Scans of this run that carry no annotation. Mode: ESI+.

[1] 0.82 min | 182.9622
Big peaks, 33-100%: 134.9989 / 153.0094 / 162.9937 | Mid-size peaks, 8-33%: 116.9885 / 137.0118 / 144.9830 / 165.0069 / 172.9780 | Small peaks, 0-8%: 105.0037 / 155.0228

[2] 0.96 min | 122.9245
Big peaks, 33-100%: 100.0248 / 118.0351 | Mid-size peaks, 8-33%: 82.0143 / 94.9300 / 122.9248 | Small peaks, 0-8%: 105.0036

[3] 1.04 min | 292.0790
Big peaks, 33-100%: 156.0144 / 292.0806 | Mid-size peaks, 8-33%: 122.9248 / 191.0403 / 248.0623 | Small peaks, 0-8%: 120.0036 / 171.9883 / 180.8940 / 224.0307 / 232.0098

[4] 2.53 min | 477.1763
Big peaks, 33-100%: 136.0618 / 268.1038 | Mid-size peaks, 8-33%: 210.0794

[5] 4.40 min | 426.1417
Big peaks, 33-100%: 363.1463 | Mid-size peaks, 8-33%: 70.0658 / 229.1551 / 362.1431 | Small peaks, 0-8%: 95.0343 / 238.0982 / 264.8792

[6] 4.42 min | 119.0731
Big peaks, 33-100%: 90.0377 / 91.0413 | Mid-size peaks, 8-33%: 91.0364 / 101.0256 | Small peaks, 0-8%: 73.0112 / 74.0146 / 102.0097 / 119.0737

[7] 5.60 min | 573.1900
Big peaks, 33-100%: 298.0895 / 299.0930 | Mid-size peaks, 8-33%: 226.0683 / 227.0721 | Small peaks, 0-8%: 83.0108 / 208.0585 / 209.0618 / 337.2732

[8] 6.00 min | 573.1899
Big peaks, 33-100%: 298.0895 / 299.0929 | Mid-size peaks, 8-33%: 226.0690 | Small peaks, 0-8%: 208.0577 / 227.0723

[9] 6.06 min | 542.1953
Big peaks, 33-100%: 267.0954 | Mid-size peaks, 8-33%: 180.0632 / 239.1001 | Small peaks, 0-8%: 163.0852 / 298.0907

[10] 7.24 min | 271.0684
Big peaks, 33-100%: 226.0737 | Mid-size peaks, 8-33%: 128.0708 / 225.0658 / 253.0605 | Small peaks, 0-8%: 166.0652 / 181.0761 / 183.0917 / 209.0711 / 271.0705

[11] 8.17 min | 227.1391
Big peaks, 33-100%: 85.0654 / 86.0970 / 100.0397 / 131.0856 / 149.0961 / 167.0543 / 185.1285 / 191.1063 / 209.1162 / 227.1429

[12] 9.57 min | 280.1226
Big peaks, 33-100%: 196.0651 / 197.0681 | Mid-size peaks, 8-33%: 263.1147 | Small peaks, 0-8%: 148.0617 / 149.0661 / 246.0885

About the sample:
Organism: Streptomyces scabies
Instrument: Q Exactive
Genotype: knockout
Extract: methanol
Medium: OBA
Title: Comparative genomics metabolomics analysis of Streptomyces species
